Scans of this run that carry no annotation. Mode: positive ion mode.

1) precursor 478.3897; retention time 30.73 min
         m/z        Abund
=========================
    393.0339           19
    418.2757           28
    419.2479           27
    420.1755           18
    421.2618           14
    443.2375           24
    460.3510           73
    461.3237           89
    469.5450           14
    478.3828          100

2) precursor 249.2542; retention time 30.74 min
         m/z        Abund
=========================
    118.1440           29
    132.1412          100
    189.0546            2
    231.1719           10

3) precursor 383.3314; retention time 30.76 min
         m/z        Abund
=========================
    157.1741           12
    163.1204           10
    239.2824           11
    253.2859           19
    295.1973           13
    301.1915           10
    323.1620           31
    325.2849           12
    327.1641           24
    365.3596          100

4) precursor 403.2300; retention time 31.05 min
         m/z        Abund
=========================
    283.2643          100
    284.2677           22
    384.2299            5

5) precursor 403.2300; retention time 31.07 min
         m/z        Abund
=========================
    283.2846          100
    284.2423           30
    329.0786           27
    343.0047            5
    345.0836            2
    361.2758            3
    384.2871            5
    385.2395           13
    386.1722            4

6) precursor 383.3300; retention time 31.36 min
         m/z        Abund
=========================
    123.0958            2
    157.0421            2
    163.1549            2
    247.2767            2
    253.0708            4
    295.1653            3
    323.2765            4
    327.0690            5
    365.2830           20
    383.3275          100

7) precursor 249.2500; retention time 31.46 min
         m/z        Abund
=========================
    118.1048           31
    132.1182          100
    189.0291            2
    231.1397           12

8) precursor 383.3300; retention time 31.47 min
         m/z        Abund
=========================
    123.1356            9
    157.1247            9
    247.2721           11
    253.1364           20
    295.2458           17
    301.1722            9
    323.2390           20
    325.1781            9
    327.1015           24
    365.2911          100

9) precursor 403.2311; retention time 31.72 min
         m/z        Abund
=========================
    273.0869            3
    283.3036          100
    284.3018           26
    329.1101           29
    343.0379            4
    345.1444            3
    361.1909            5
    384.2871            6
    385.2896           12
    386.2736            4

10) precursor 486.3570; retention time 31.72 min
         m/z        Abund
=========================
    149.9355           68
    222.9660           65
    255.2316           95
    265.1386           66
    283.2635          100
    311.2980           76
    312.1166           64
    329.1779           90
    351.2717           66
    394.6817           67

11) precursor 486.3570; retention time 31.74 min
         m/z        Abund
=========================
    283.2922            7
    399.3254          100
    401.2421           15
    426.3299           23
    428.1411           17
    450.1156            9
    451.2511           13
    467.7702           11
    468.4110           44
    469.3635           63

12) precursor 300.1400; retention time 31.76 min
         m/z        Abund
=========================
    199.0110           15
    200.1435           11
    240.0788           10
    241.2078            3
    243.2622            3
    254.2377            3
    258.2043            5
    282.1967           32
    283.1358           26
    300.1413          100

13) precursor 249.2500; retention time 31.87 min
         m/z        Abund
=========================
    118.1200           27
    132.1393          100
    207.1641            2
    231.2317           11

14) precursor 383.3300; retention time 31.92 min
         m/z        Abund
=========================
    163.2133           13
    247.2216           11
    253.1473           18
    295.1803           15
    301.2763           10
    309.1917           10
    323.1803           27
    325.2228           11
    327.0794           20
    365.2743          100

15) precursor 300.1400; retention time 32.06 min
         m/z        Abund
=========================
    199.1991           29
    200.1364           38
    240.2466           20
    241.0794            8
    254.1021           11
    258.1288           14
    258.9645           10
    281.2762            8
    282.2437           70
    283.2308          100

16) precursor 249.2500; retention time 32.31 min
         m/z        Abund
=========================
    118.1438           29
    132.1305          100
    205.0548            2
    231.1411           11

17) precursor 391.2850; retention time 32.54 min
         m/z        Abund
=========================
    113.1043           33
    148.9941          100
    150.0044           51
    166.9998           19
    262.0621           15
    279.1400           51
    280.1477           86
    374.3416           27
    375.1783           17
    391.2804           63

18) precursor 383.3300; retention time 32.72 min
         m/z        Abund
=========================
    137.0175            8
    157.0963           12
    253.1432           18
    295.1257           18
    323.2276           28
    325.2073           13
    327.1847           26
    337.3255            8
    365.3040          100
    366.2137            9

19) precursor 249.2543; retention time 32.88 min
         m/z        Abund
=========================
    118.0983           31
    132.1030          100
    231.1457           10

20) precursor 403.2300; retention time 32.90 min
         m/z        Abund
=========================
    283.2642          100
    284.2676           22
    384.2294            6
    385.2339            2

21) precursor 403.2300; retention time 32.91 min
         m/z        Abund
=========================
    283.2604          100
    284.2677           25
    329.1224           30
    343.1706            4
    345.1434            3
    361.1756            4
    367.2241            2
    384.2811            4
    385.2383           15
    386.2323            3

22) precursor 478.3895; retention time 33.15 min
         m/z        Abund
=========================
    391.3428           15
    393.1563           26
    418.3398           24
    419.2939           31
    421.1535           24
    443.2001           28
    459.4539           18
    460.4591           73
    461.2953          100
    469.5694           18

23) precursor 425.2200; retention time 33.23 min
         m/z        Abund
=========================
    237.0423            7
    295.1944           12
    337.2221            9
    365.2127          100
    367.1790           13
    379.4013            8
    389.3758            8
    406.6712            9
    407.3179           47
    408.3498           15

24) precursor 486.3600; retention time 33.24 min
         m/z        Abund
=========================
    112.9301           83
    140.1354           70
    203.9661           86
    230.0972           74
    301.2165           98
    311.2960          100
    423.2626           98

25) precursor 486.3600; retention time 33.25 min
         m/z        Abund
=========================
    399.2703           81
    401.2737           12
    426.1872           15
    427.0663            6
    428.3117            8
    442.3153            6
    451.2542           11
    468.3029           43
    469.2922           43
    486.3633          100

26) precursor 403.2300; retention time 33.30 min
         m/z        Abund
=========================
    283.2926          100
    284.2716           26
    329.1332           29
    343.2132            4
    345.1820            2
    361.2659            3
    384.2642            4
    385.2961           13
    386.1960            3

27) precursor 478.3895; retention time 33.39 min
         m/z        Abund
=========================
    393.1768           20
    418.2635           35
    419.2201           40
    420.1873           18
    421.2454           24
    443.2449           24
    459.5298           32
    460.3716           85
    461.2770          100
    469.5300           21

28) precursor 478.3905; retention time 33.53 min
         m/z        Abund
=========================
    393.2262           18
    415.0956           14
    418.2186           29
    419.1803           28
    420.3823           25
    421.2177           21
    443.2195           29
    459.5048           23
    460.4532           65
    461.3387          100

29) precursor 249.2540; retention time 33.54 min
         m/z        Abund
=========================
    118.1157           32
    132.1313          100
    189.1695            2
    231.1439           11

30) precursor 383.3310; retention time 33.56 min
         m/z        Abund
=========================
    123.1426           10
    157.1003           12
    163.1553           10
    253.0897           20
    295.1964           14
    301.2690           10
    323.1463           24
    325.1585           13
    327.1110           27
    365.3065          100

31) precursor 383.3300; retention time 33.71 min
         m/z        Abund
=========================
    157.1146           11
    163.1398           10
    247.2949           13
    253.1656           14
    295.2071           14
    309.0851            8
    323.2506           26
    325.1783            9
    327.1188           21
    365.2965          100

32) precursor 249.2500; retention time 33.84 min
         m/z        Abund
=========================
    118.1023           25
    132.1285          100
    231.1604           10

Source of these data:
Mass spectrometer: LTQ Velos ETD
Study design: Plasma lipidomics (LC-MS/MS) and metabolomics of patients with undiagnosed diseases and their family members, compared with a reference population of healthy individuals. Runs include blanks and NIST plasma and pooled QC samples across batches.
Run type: blank
Method: LC-MS/MS lipidomics, positive mode
Study: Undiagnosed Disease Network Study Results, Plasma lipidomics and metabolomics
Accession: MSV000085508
